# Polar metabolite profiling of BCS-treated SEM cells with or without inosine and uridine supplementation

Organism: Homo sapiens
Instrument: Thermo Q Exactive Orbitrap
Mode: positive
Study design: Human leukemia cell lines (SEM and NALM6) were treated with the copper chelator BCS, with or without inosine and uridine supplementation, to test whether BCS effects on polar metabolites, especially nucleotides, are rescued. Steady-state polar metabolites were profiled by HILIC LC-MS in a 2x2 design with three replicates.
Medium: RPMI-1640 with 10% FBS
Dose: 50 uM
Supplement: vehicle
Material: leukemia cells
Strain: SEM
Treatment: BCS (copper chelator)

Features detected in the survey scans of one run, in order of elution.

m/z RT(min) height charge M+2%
440.120 7.77 1.7e5 - -
384.094 7.77 1.5e5 - -
192.087 7.77 1.5e5 - -
168.069 7.77 1.4e5 - -
278.087 7.79 7.4e5 - -
368.099 7.79 4.4e5 - -
196.064 7.79 3.4e5 - -
363.032 7.79 3.2e5 - -
256.103 7.79 2.9e5 - -
426.124 7.79 2.9e5 - -
264.071 7.79 2.5e5 - -
219.995 7.79 2.3e5 - -
228.050 7.79 2.3e5 - -
102.091 7.79 2.0e5 - -
387.089 7.79 1.6e5 - -
704.577 7.79 1.5e5 - -
251.124 7.81 7.2e5 - -
231.047 7.81 6.2e5 - -
386.129 7.81 5.6e5 - -
542.069 7.81 5.2e5 - -
373.054 7.81 4.1e5 - -
426.047 7.81 3.7e5 - -
321.079 7.81 3.4e5 - -
234.061 7.81 2.5e5 - -
172.133 7.81 2.5e5 - -
299.108 7.81 2.5e5 - -
396.113 7.81 2.3e5 - -
559.157 7.81 2.3e5 - -
211.169 7.81 2.3e5 - -
198.185 7.81 2.2e5 - -
221.003 7.81 2.0e5 - -
431.079 7.81 1.9e5 - -
380.118 7.81 1.9e5 - -
171.055 7.81 1.7e5 - -
371.315 7.81 1.4e5 - -
200.165 7.81 1.3e5 - -
239.139 7.83 4.2e5 - -
234.077 7.83 3.6e5 - -
270.148 7.83 3.2e5 - -
405.100 7.83 3.0e5 - -
285.104 7.83 2.9e5 - -
297.092 7.83 2.6e5 - -
345.056 7.83 2.3e5 - -
400.253 7.83 2.0e5 - -
192.040 7.83 1.9e5 - -
159.113 7.83 1.7e5 - -
207.061 7.83 1.5e5 - -
428.036 7.83 1.5e5 - -
72.081 7.85 8.8e5 - -
83.060 7.85 7.6e5 - -
247.092 7.85 4.9e5 - -
149.064 7.85 2.8e5 - -
370.052 7.85 2.0e5 - -
129.102 7.85 1.8e5 - -
73.790 7.85 1.7e5 - -
377.203 7.85 1.6e5 - -
329.145 7.85 1.5e5 - -
233.113 7.85 1.4e5 - -
167.082 7.85 1.1e5 - -
248.035 7.87 9.1e5 - -
374.130 7.87 7.8e5 - -
102.128 7.87 6.0e5 - -
419.081 7.87 5.7e5 - -
106.086 7.87 3.9e5 - -
170.050 7.87 3.1e5 - -
517.120 7.87 3.0e5 - -
146.165 7.87 2.4e5 - -
190.050 7.87 1.5e5 - -
526.431 7.87 1.3e5 - -
154.100 7.88 4.3e5 - -
130.044 7.88 4.3e5 - -
188.176 7.88 3.1e5 - -
151.097 7.88 1.4e5 - -
747.607 7.88 1.3e5 - -
228.111 7.90 4.7e5 - -
339.107 7.90 4.6e5 - -
686.097 7.90 3.7e5 - -
457.303 7.90 3.4e5 - -
173.201 7.90 2.8e5 - -
290.268 7.90 1.1e5 - -
71.939 7.90 1.1e5 - -
316.126 7.92 1.9e5 - -
229.118 7.92 1.7e5 - -
813.682 7.92 1.5e5 - -
518.257 7.92 1.2e5 - -
147.069 7.94 9.1e5 - -
463.088 7.94 4.8e5 - -
295.211 7.94 1.2e5 - -
174.128 7.94 1.1e5 - -
462.092 7.96 1.6e5 - -
152.047 7.96 1.6e5 - -
123.092 7.96 1.3e5 - -
422.337 7.96 1.3e5 - -
752.514 7.96 9.5e4 - -
130.010 7.98 8.2e5 - -
461.358 7.98 7.4e5 1 -
73.790 7.98 3.3e5 - -
251.185 7.98 2.1e5 - -
297.134 7.98 2.0e5 - -
151.048 7.98 1.8e5 - -
281.139 7.98 1.8e5 - -
420.085 7.98 1.6e5 - -
125.090 7.98 1.3e5 - -
202.180 7.98 1.2e5 - -
813.616 7.98 9.5e4 - -
368.315 7.98 7.4e4 - -
263.002 8.00 2.0e5 - -
163.075 8.00 1.6e5 - -
225.039 8.00 1.4e5 - -
209.154 8.00 1.4e5 - -
183.029 8.00 1.2e5 - -
149.060 8.00 1.1e5 - -
128.017 8.02 4.3e5 - -
488.358 8.02 2.4e5 - -
123.100 8.02 2.4e5 - -
135.121 8.02 2.0e5 - -
708.487 8.02 1.5e5 - -
350.326 8.02 1.4e5 - -
293.145 8.02 1.4e5 - -
169.986 8.04 2.7e5 - -
327.008 8.04 2.5e5 - -
532.385 8.04 2.4e5 - -
438.378 8.04 1.8e5 - -
427.099 8.04 1.8e5 - -
164.143 8.04 1.8e5 - -
190.119 8.04 1.4e5 - -
262.064 8.04 1.4e5 - -
111.055 8.04 1.1e5 - -
124.039 8.04 1.1e5 - -
130.040 8.06 6.0e5 - -
147.065 8.06 5.2e5 - -
130.060 8.06 4.6e5 - -
281.061 8.06 2.3e5 - -
358.367 8.06 1.8e5 - -
91.054 8.06 1.2e5 - -
220.081 8.08 7.6e5 - -
306.263 8.08 2.0e5 - -
409.089 8.08 1.6e5 - -
81.045 8.08 1.0e5 - -
108.011 8.10 5.8e5 - -
361.182 8.10 3.6e5 - -
85.052 8.10 3.1e5 - -
387.053 8.10 1.8e5 - -
242.064 8.10 1.6e5 - -
200.068 8.10 1.4e5 - -
398.032 8.11 6.4e5 - -
376.051 8.11 5.5e5 - -
143.048 8.11 4.3e5 - -
85.028 8.11 3.3e5 - -
507.126 8.11 3.1e5 - -
127.019 8.11 2.8e5 - -
444.331 8.11 2.4e5 - -
274.092 8.11 2.4e5 - -
470.077 8.11 2.2e5 - -
523.048 8.13 8.8e5 - -
127.021 8.13 6.1e5 - -
751.092 8.13 2.4e5 - -
259.092 8.13 2.3e5 - -
187.126 8.13 2.2e5 - -
387.035 8.13 2.2e5 - -
309.227 8.13 2.1e5 - -
75.031 8.13 1.9e5 - -
158.096 8.13 1.8e5 - -
876.108 8.13 1.7e5 - -
184.060 8.13 1.6e5 - -
501.066 8.15 8.5e5 1 -
365.071 8.15 5.8e5 - -
626.079 8.15 4.9e5 - -
92.016 8.15 4.7e5 - -
273.018 8.15 3.7e5 - -
85.052 8.15 3.0e5 - -
130.064 8.15 2.9e5 - -
338.085 8.15 2.8e5 - -
130.033 8.15 2.7e5 - -
285.058 8.15 2.0e5 - -
419.110 8.15 1.8e5 - -
347.097 8.15 1.6e5 - -
150.027 8.15 1.6e5 - -
420.318 8.15 1.6e5 - -
388.033 8.15 1.5e5 - -
570.457 8.15 1.2e5 - -
80.964 8.15 1.1e5 - -
377.071 8.15 9.8e4 - -
294.044 8.15 9.7e4 - -
351.055 8.17 3.7e5 - -
473.119 8.17 3.6e5 - -
176.067 8.17 3.0e5 - -
611.085 8.17 2.5e5 - -
264.079 8.17 1.5e5 - -
163.978 8.17 1.4e5 - -
100.039 8.17 1.3e5 - -
130.090 8.19 8.8e5 - -
666.132 8.19 6.5e5 1 -
266.087 8.19 6.2e5 - -
360.149 8.19 3.8e5 - -
409.077 8.19 3.1e5 - -
538.044 8.19 3.0e5 - -
195.069 8.19 2.5e5 - -
861.112 8.19 2.3e5 - -
125.985 8.19 2.3e5 - -
